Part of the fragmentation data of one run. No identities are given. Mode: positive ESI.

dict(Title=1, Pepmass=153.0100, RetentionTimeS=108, mz_values=[143.0304, 141.9851, 141.0165, 140.9791, 139.0010, 132.0159, 124.9929, 123.9855, 123.0095, 122.9720, 120.9879, 118.9734, 118.0189, 114.9968, 110.0195, 109.0119, 108.9888, 106.9756, 104.9959, 101.0656, 101.0134, 99.0109, 97.0080, 90.9984, 80.0250, 78.9981, 76.0418, 72.9368], intensity_values=[5, 7, 28, 18, 14, 3, 10, 3, 42, 4, 11, 8, 17, 13, 31, 4, 17, 11, 16, 4, 30, 4, 100, 6, 4, 56, 4, 3])

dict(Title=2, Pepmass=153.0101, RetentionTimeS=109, mz_values=[150.9682, 142.9958, 141.9864, 141.0168, 140.9800, 140.9418, 140.0081, 138.9990, 132.0168, 124.9870, 123.9758, 123.0075, 120.9905, 118.0173, 110.0201, 109.0119, 108.9909, 104.9946, 101.0125, 97.0089, 90.9820, 90.9526, 88.9934, 79.0239, 78.9975, 76.9480, 74.9304, 70.9399], intensity_values=[4, 18, 5, 37, 57, 8, 4, 23, 9, 6, 6, 17, 4, 21, 18, 12, 17, 26, 22, 100, 8, 5, 4, 16, 28, 4, 5, 4])

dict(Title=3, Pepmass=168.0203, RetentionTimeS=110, mz_values=[152.9335, 151.9734, 138.0186, 134.9951, 122.0049, 121.9655, 119.9345, 118.0221, 111.0055, 110.0575, 110.0087, 109.0084, 108.0157, 103.9998, 102.9956, 102.9663, 101.9997, 101.0076, 100.9911, 100.0013, 99.0128, 95.9551, 91.9856, 90.9438, 86.9932, 85.0060, 79.0187, 78.0122], intensity_values=[11, 7, 54, 6, 6, 6, 7, 7, 42, 7, 26, 50, 91, 7, 6, 11, 97, 16, 11, 100, 10, 6, 14, 9, 7, 10, 7, 8])

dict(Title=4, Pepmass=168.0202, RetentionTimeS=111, mz_values=[153.0023, 151.9945, 138.9957, 138.0181, 133.9925, 125.9650, 121.0185, 118.0119, 117.0189, 111.0056, 110.0116, 109.9925, 109.0046, 108.9571, 108.0173, 105.0111, 104.0236, 102.9752, 101.9983, 101.0023, 100.0010, 92.9927, 91.9808, 90.9524, 88.0091, 86.9782, 86.0069, 78.0168], intensity_values=[8, 8, 23, 69, 12, 8, 7, 19, 22, 34, 26, 8, 32, 24, 98, 7, 7, 18, 62, 32, 100, 45, 14, 9, 16, 9, 11, 10])

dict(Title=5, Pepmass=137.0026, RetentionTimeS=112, mz_values=[120.9590, 119.9824, 117.9934, 116.0062, 113.8709, 105.0074, 104.0135, 102.9520, 96.9995, 95.9994, 95.0088, 91.9855, 91.9137, 90.9845, 88.9341, 87.9282, 86.9931, 86.0885, 86.0031, 79.9108, 78.9977, 77.9867, 76.9978, 74.0137, 71.9275, 69.9817], intensity_values=[4, 3, 6, 24, 8, 7, 51, 3, 10, 88, 100, 5, 8, 6, 4, 7, 60, 4, 28, 4, 4, 39, 5, 5, 4, 5])

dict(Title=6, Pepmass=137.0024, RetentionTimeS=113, mz_values=[119.0003, 116.0056, 108.9582, 106.9967, 104.0145, 97.0026, 95.9992, 95.0089, 90.0043, 87.9918, 86.9927, 86.0047, 78.9916, 77.9880, 77.0013, 72.9369, 71.9149], intensity_values=[5, 10, 4, 4, 30, 11, 63, 100, 3, 5, 68, 26, 6, 25, 3, 3, 4])

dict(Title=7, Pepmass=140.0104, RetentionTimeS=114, mz_values=[129.9702, 124.9677, 120.9881, 118.9943, 111.8753, 109.9747, 104.9676, 102.9885, 99.0052, 97.0074, 88.9915, 80.9923, 78.9942, 70.9379], intensity_values=[16, 46, 6, 17, 15, 17, 9, 23, 100, 48, 13, 73, 60, 10])

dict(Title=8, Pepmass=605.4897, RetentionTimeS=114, mz_values=[575.9891, 575.4965, 566.4856, 565.9704, 563.9724, 546.4935, 545.9871, 545.4929, 544.4882, 543.9846, 536.7302, 527.4796, 517.4713, 433.9414, 321.9283, 256.9639, 247.9317, 188.9689, 173.9427, 172.9537, 170.9582, 168.9608, 155.9325, 153.9521, 152.9469, 150.9555, 137.9241, 95.0074], intensity_values=[9, 19, 12, 5, 5, 7, 20, 85, 6, 4, 4, 5, 4, 7, 10, 5, 11, 31, 15, 8, 100, 14, 24, 4, 66, 6, 16, 6])

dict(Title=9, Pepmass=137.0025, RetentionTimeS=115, mz_values=[129.0079, 125.0126, 118.9483, 116.0071, 112.9855, 108.0123, 105.0165, 104.0149, 103.9851, 102.9630, 99.0129, 97.0064, 95.9983, 95.9679, 95.0092, 88.0002, 87.9276, 86.9932, 86.0977, 86.0028, 78.0150, 77.9875, 76.9982, 74.0134], intensity_values=[3, 10, 3, 19, 3, 4, 5, 43, 4, 4, 8, 3, 94, 5, 100, 14, 3, 85, 3, 37, 6, 17, 13, 4])

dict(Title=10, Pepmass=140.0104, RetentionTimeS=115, mz_values=[125.0060, 124.9676, 123.9790, 120.0234, 117.0156, 110.0091, 109.9913, 106.9663, 104.9548, 101.9927, 99.0044, 97.0100, 89.9910, 88.9947, 80.9903, 79.0495, 78.9966], intensity_values=[12, 16, 11, 9, 35, 13, 6, 21, 10, 25, 100, 72, 23, 15, 13, 11, 45])

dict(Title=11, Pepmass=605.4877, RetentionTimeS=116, mz_values=[594.1458, 593.1322, 575.4928, 565.9667, 557.1107, 546.4843, 545.9918, 545.4879, 449.0997, 401.0710, 386.1119, 341.1381, 338.0303, 323.1280, 311.1310, 291.1041, 279.1046, 263.1100, 234.9874, 217.0866, 189.0929, 188.9750, 187.0767, 175.0777, 170.9581, 152.9479, 137.0623, 85.0302], intensity_values=[22, 97, 23, 19, 22, 20, 26, 76, 17, 57, 16, 57, 15, 35, 28, 18, 24, 18, 32, 52, 36, 15, 54, 19, 94, 43, 100, 18])

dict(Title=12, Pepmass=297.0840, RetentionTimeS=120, mz_values=[285.0612, 258.1324, 243.0528, 236.9846, 236.9479, 234.9895, 228.1288, 219.9780, 218.9751, 215.0236, 195.0572, 192.9670, 176.9814, 175.0387, 174.9908, 170.9554, 164.9761, 158.9746, 152.0633, 152.0083, 150.9521, 147.0660, 146.9559, 137.0531, 119.9509, 116.9865, 110.0326, 91.0497], intensity_values=[5, 6, 9, 100, 8, 13, 9, 6, 21, 14, 6, 11, 28, 10, 8, 5, 6, 13, 8, 6, 9, 5, 14, 8, 6, 10, 6, 5])

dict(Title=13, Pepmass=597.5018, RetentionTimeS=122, mz_values=[565.9898, 545.9744, 545.4979, 537.9981, 537.5015, 529.5023, 528.9996, 528.4989, 519.9916, 519.7307, 519.4905, 498.4941, 472.4938, 451.4950, 433.9469, 395.4853, 321.9328, 299.9256, 259.9395, 247.9364, 186.9853, 175.9875, 172.9958, 170.9576, 154.9853, 95.0102], intensity_values=[6, 4, 5, 3, 10, 3, 34, 100, 5, 5, 26, 4, 5, 13, 4, 11, 3, 3, 3, 4, 3, 3, 9, 4, 8, 4])

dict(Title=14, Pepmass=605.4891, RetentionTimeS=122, mz_values=[576.4927, 575.4902, 566.4946, 565.9760, 555.4985, 546.4846, 545.9941, 545.4895, 536.4875, 527.4706, 489.4820, 453.9516, 321.9297, 256.9698, 247.9303, 234.9669, 188.9684, 173.9975, 173.9430, 172.9530, 171.9578, 170.9582, 168.9628, 155.9339, 152.9486, 150.9513, 137.9248, 95.0098], intensity_values=[4, 20, 16, 7, 4, 15, 21, 100, 8, 4, 7, 4, 9, 5, 6, 4, 24, 4, 5, 4, 4, 96, 5, 22, 45, 7, 11, 6])

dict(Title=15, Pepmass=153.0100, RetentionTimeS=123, mz_values=[141.9864, 141.0163, 140.9804, 138.9998, 134.9395, 132.9481, 132.0141, 131.9982, 125.0096, 123.0097, 122.9656, 118.9843, 118.0184, 114.0047, 110.0180, 109.0096, 108.9903, 104.9957, 104.9592, 101.0147, 98.0004, 97.0081, 93.1008, 92.0067, 91.9897, 90.9456, 79.0180, 78.9958], intensity_values=[16, 31, 37, 12, 5, 10, 7, 5, 7, 29, 4, 5, 14, 7, 20, 16, 23, 8, 5, 44, 4, 100, 7, 4, 8, 5, 5, 34])

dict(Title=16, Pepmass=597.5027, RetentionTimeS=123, mz_values=[566.9650, 565.9747, 545.9633, 545.4910, 538.0175, 537.4879, 529.4961, 529.0020, 528.4972, 519.4941, 507.4950, 498.4942, 453.9648, 451.4954, 433.4966, 395.4864, 247.9308, 186.9892, 172.9944, 170.9586, 155.9350, 154.9867, 136.9736], intensity_values=[4, 10, 10, 6, 3, 13, 13, 16, 100, 25, 12, 9, 3, 3, 3, 4, 6, 4, 13, 8, 5, 10, 7])

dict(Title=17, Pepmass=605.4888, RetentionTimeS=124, mz_values=[575.9892, 575.4873, 567.4855, 566.9620, 566.4996, 565.9618, 546.4874, 545.9857, 545.4903, 536.4866, 489.4799, 321.9261, 320.9259, 256.9683, 247.9340, 188.9673, 175.9886, 173.9465, 172.9538, 171.9538, 170.9580, 168.9627, 155.9345, 154.9437, 152.9479, 150.9522, 149.9494, 137.9226], intensity_values=[5, 14, 5, 5, 7, 8, 4, 18, 100, 9, 4, 5, 4, 6, 7, 23, 4, 11, 8, 7, 95, 5, 14, 4, 38, 6, 4, 8])

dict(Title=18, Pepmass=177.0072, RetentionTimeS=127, mz_values=[147.0100, 146.0071, 126.0104, 125.0103, 118.9968, 117.9981, 117.0029, 116.0060, 109.9905, 108.9965, 107.0012, 105.0120, 104.0154, 97.0045, 96.0079, 95.0098, 86.9932, 86.0035, 78.9927, 77.9874, 76.9998], intensity_values=[4, 11, 10, 12, 3, 6, 24, 27, 4, 4, 4, 12, 44, 14, 22, 100, 14, 26, 3, 4, 4])

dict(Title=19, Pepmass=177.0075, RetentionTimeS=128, mz_values=[147.0082, 146.0059, 134.9800, 126.0103, 125.0116, 118.0015, 117.0036, 116.0062, 108.9929, 105.0131, 104.0141, 97.0045, 96.0061, 95.0094, 91.0546, 87.9952, 86.9977, 86.0039], intensity_values=[4, 4, 3, 10, 14, 11, 15, 29, 8, 11, 46, 9, 31, 100, 4, 6, 9, 27])

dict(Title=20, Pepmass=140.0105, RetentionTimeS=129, mz_values=[125.9731, 124.9653, 123.9786, 122.9886, 122.9715, 117.0145, 115.0228, 108.9687, 106.9692, 106.9476, 101.9961, 99.0029, 98.0092, 97.0075, 95.0294, 95.0107, 88.9929, 88.9380, 78.9982], intensity_values=[13, 26, 6, 5, 6, 7, 11, 22, 5, 17, 13, 53, 9, 100, 8, 14, 7, 4, 46])

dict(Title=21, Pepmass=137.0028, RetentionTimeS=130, mz_values=[116.0055, 108.0097, 107.0013, 104.0149, 102.9529, 97.0034, 95.9991, 95.0090, 88.9377, 87.9946, 87.9288, 86.9932, 86.0036, 80.0126, 79.0214, 77.9881, 76.9981, 74.0128], intensity_values=[21, 4, 7, 39, 7, 15, 39, 100, 3, 4, 7, 63, 13, 5, 4, 13, 4, 6])

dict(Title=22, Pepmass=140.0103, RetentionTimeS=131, mz_values=[124.9687, 122.9686, 117.0147, 116.9986, 115.0215, 110.9893, 109.9930, 105.9693, 101.9911, 99.0048, 97.0070, 80.9920, 78.9954, 76.9612, 70.9764], intensity_values=[40, 11, 10, 9, 12, 11, 16, 9, 15, 100, 68, 14, 32, 21, 4])

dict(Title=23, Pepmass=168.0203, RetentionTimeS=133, mz_values=[155.0243, 153.9832, 152.1013, 152.0000, 150.0624, 138.9899, 138.0184, 131.0119, 129.0159, 121.9895, 120.9798, 118.9999, 111.0037, 110.0102, 109.0070, 108.0177, 104.0070, 102.9985, 102.9705, 102.1067, 101.9993, 101.0626, 101.0045, 100.0016, 92.9927, 90.9040, 86.0116, 78.0175], intensity_values=[7, 7, 6, 12, 7, 19, 41, 6, 7, 19, 15, 9, 23, 41, 41, 100, 8, 26, 17, 8, 76, 6, 42, 83, 14, 11, 6, 9])

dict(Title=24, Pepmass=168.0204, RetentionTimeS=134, mz_values=[138.9943, 138.0192, 134.9590, 131.0043, 123.9925, 121.9881, 119.0202, 118.0161, 117.0220, 111.9980, 111.0035, 110.0074, 109.0067, 108.0169, 104.9667, 102.9667, 101.9995, 101.0005, 100.0015, 95.0124, 92.9953, 91.9848, 90.9961, 90.9065, 84.0158, 83.9882, 79.0045, 70.9956], intensity_values=[13, 42, 6, 6, 8, 7, 6, 6, 5, 8, 9, 10, 30, 52, 4, 8, 100, 11, 78, 20, 7, 10, 8, 7, 6, 6, 10, 5])

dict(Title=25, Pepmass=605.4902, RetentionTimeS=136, mz_values=[575.4893, 566.9604, 566.4831, 565.9584, 546.4968, 545.9905, 545.4902, 544.4924, 536.4858, 527.4789, 489.4822, 453.9554, 321.9352, 188.9686, 175.9894, 173.9446, 172.9554, 171.9576, 170.9582, 168.9606, 155.9345, 154.9463, 152.9486, 152.9265, 150.9531, 144.9897, 137.9254, 95.0113], intensity_values=[20, 7, 6, 12, 10, 15, 85, 11, 7, 10, 6, 5, 6, 12, 5, 6, 5, 6, 100, 4, 8, 8, 30, 7, 8, 9, 9, 4])

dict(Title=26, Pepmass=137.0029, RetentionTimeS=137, mz_values=[125.0114, 116.0073, 109.9866, 104.0135, 99.0041, 97.0049, 95.9981, 95.0098, 91.9885, 87.9990, 87.9270, 86.9927, 86.0027, 78.9929, 77.9874, 76.9995], intensity_values=[8, 18, 7, 51, 5, 26, 58, 100, 4, 13, 3, 72, 23, 4, 27, 3])

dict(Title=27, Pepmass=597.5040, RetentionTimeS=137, mz_values=[565.9634, 545.9606, 537.4946, 529.4975, 528.9991, 528.4986, 519.9963, 519.4945, 498.5038, 454.9330, 453.9540, 451.4908, 442.4907, 433.9537, 247.9326, 172.9979, 152.9510, 136.9781, 95.0105], intensity_values=[9, 5, 23, 13, 15, 100, 6, 35, 5, 6, 6, 6, 6, 4, 4, 13, 6, 3, 5])

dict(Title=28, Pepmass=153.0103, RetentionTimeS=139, mz_values=[150.9685, 143.9698, 143.0105, 142.9987, 141.9866, 141.0169, 140.9817, 139.0021, 138.9672, 125.0064, 124.9871, 123.0088, 122.9703, 120.0165, 118.0153, 114.0039, 110.0197, 109.0117, 108.9892, 108.9628, 104.9937, 104.9586, 101.0146, 97.0071, 90.9826, 88.9819, 79.0161, 78.9975], intensity_values=[5, 5, 5, 5, 11, 27, 36, 25, 5, 4, 6, 32, 9, 4, 8, 11, 11, 16, 21, 4, 14, 6, 17, 100, 7, 6, 7, 41])

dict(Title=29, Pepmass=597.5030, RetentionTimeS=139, mz_values=[565.9652, 545.9712, 537.5076, 530.5394, 529.4939, 528.9995, 528.4976, 520.4980, 519.4911, 516.5465, 507.5010, 498.4913, 489.4875, 472.4971, 453.9485, 451.4919, 442.4838, 442.2921, 433.9333, 431.9271, 330.9514, 256.9648, 247.9301, 172.9921, 170.9642, 154.9863, 136.9745, 95.0106], intensity_values=[7, 8, 21, 4, 11, 25, 100, 3, 33, 5, 6, 9, 9, 5, 4, 11, 9, 4, 4, 4, 4, 4, 4, 7, 10, 9, 10, 7])

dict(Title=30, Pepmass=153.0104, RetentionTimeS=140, mz_values=[150.9674, 142.9968, 141.9858, 141.0185, 140.9775, 138.9646, 136.9210, 123.9765, 123.0062, 122.9702, 118.0159, 115.0231, 114.0023, 110.0196, 108.9895, 106.9700, 105.9686, 104.9938, 104.9598, 101.0165, 100.0092, 99.0145, 97.0080, 90.9783, 90.9513, 79.0198, 78.9967, 74.9295], intensity_values=[13, 8, 8, 15, 30, 10, 3, 6, 21, 7, 7, 6, 9, 21, 7, 3, 9, 25, 4, 14, 3, 5, 100, 14, 10, 16, 24, 5])

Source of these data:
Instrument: Maxis II HD Bruker q-TOF
Preparation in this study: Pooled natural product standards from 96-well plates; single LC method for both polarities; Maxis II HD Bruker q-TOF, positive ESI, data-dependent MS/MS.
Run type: standard
Title: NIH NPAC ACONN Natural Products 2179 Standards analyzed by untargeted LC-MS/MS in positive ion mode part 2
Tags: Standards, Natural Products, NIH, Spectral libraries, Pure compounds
